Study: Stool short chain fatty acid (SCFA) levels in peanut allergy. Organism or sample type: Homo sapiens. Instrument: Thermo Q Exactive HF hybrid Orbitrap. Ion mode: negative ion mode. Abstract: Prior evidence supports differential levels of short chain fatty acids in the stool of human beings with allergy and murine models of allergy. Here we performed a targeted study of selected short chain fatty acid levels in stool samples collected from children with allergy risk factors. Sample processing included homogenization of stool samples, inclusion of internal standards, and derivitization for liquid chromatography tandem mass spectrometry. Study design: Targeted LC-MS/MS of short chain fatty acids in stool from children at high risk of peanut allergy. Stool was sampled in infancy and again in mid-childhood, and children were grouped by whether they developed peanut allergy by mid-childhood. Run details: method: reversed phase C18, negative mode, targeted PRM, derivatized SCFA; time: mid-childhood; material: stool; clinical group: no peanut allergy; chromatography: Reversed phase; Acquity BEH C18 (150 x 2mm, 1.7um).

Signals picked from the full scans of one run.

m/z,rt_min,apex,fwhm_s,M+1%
334.1270,9.53,4.1e4,4,-
381.1434,9.54,4.7e4,2,-
161.0654,9.54,4.4e4,2,-
341.1118,9.54,4.3e4,3,-
262.0848,9.54,4.5e4,5,-
282.1208,9.56,4.4e4,4,-
256.1031,9.56,4.3e4,8,-
153.0490,9.56,4.3e4,9,-
302.1259,9.57,4.4e4,3,-
203.9387,9.57,4.0e4,3,-
308.1004,9.57,4.6e4,5,-
344.1114,9.58,4.5e4,5,-
199.0833,9.58,4.4e4,4,-
221.0870,9.59,4.8e4,8,-
220.0917,9.59,4.8e4,5,-
163.0982,9.59,4.5e4,6,-
229.0920,9.59,4.5e4,3,-
352.1168,9.59,4.4e4,3,-
374.1486,9.59,4.4e4,2,-
175.0506,9.59,4.2e4,7,-
190.0384,9.62,4.7e4,6,-
298.1422,9.62,4.6e4,4,-
188.0671,9.64,3.9e4,2,-
184.9153,9.65,4.3e4,10,-
354.1433,9.65,4.7e4,3,-
203.9385,9.66,4.5e4,4,-
263.1150,9.66,4.4e4,4,-
188.0226,9.67,4.1e4,4,-
381.1432,9.67,4.7e4,5,-
233.9845,9.68,4.8e4,5,-
211.0389,9.69,4.7e4,7,-
167.0930,9.71,4.3e4,4,-
233.0871,9.72,4.8e4,2,-
188.0673,9.72,4.5e4,8,-
320.1373,9.73,4.4e4,4,-
301.1168,9.75,4.7e4,8,-
175.0506,9.75,4.5e4,2,-
344.1114,9.75,4.3e4,3,-
159.0402,9.76,4.8e4,11,-
285.1219,9.80,4.2e4,3,-
161.0559,9.81,4.3e4,4,-
328.1530,9.82,4.4e4,2,-
199.0833,9.82,4.4e4,4,-
161.0114,9.83,4.6e4,17,-
164.9467,9.83,4.8e4,2,-
360.1429,9.85,4.7e4,8,-
244.1031,9.86,4.8e4,4,-
213.0628,9.86,4.4e4,7,-
392.1595,9.87,4.7e4,9,-
315.1327,9.87,4.5e4,9,-
204.0966,9.87,4.3e4,5,-
263.1151,9.90,4.6e4,7,-
174.0859,9.90,4.5e4,4,-
233.9845,9.93,4.2e4,8,-
161.0559,9.94,4.7e4,2,-
189.0605,9.96,4.8e4,4,-
201.0969,9.97,4.3e4,3,-
166.0249,9.97,4.7e4,6,-
349.1532,9.98,4.6e4,3,-
161.0653,9.99,4.2e4,1,-
281.0900,9.99,4.6e4,2,-
301.1419,10.02,4.4e4,3,-
392.1594,10.03,4.7e4,3,-
302.1258,10.04,4.4e4,6,-
188.0226,10.07,4.8e4,2,-
244.1031,10.07,4.7e4,5,-
161.0653,10.11,4.6e4,4,-
372.1429,10.13,4.3e4,5,-
307.1427,10.17,4.7e4,3,-
299.1011,10.19,4.6e4,4,-
263.1263,10.24,4.8e4,5,-
160.9753,10.29,4.6e4,5,-
161.0653,10.43,4.7e4,1,-
332.1115,10.44,4.5e4,2,-
257.1044,10.54,4.5e4,3,-
160.9752,10.58,4.6e4,1,-
221.0869,10.74,4.6e4,3,-
212.9825,10.77,4.2e4,2,-
161.0558,10.78,4.8e4,3,-
211.0388,10.78,4.4e4,3,-
233.9844,10.79,4.8e4,3,-
190.0383,10.96,4.8e4,6,-
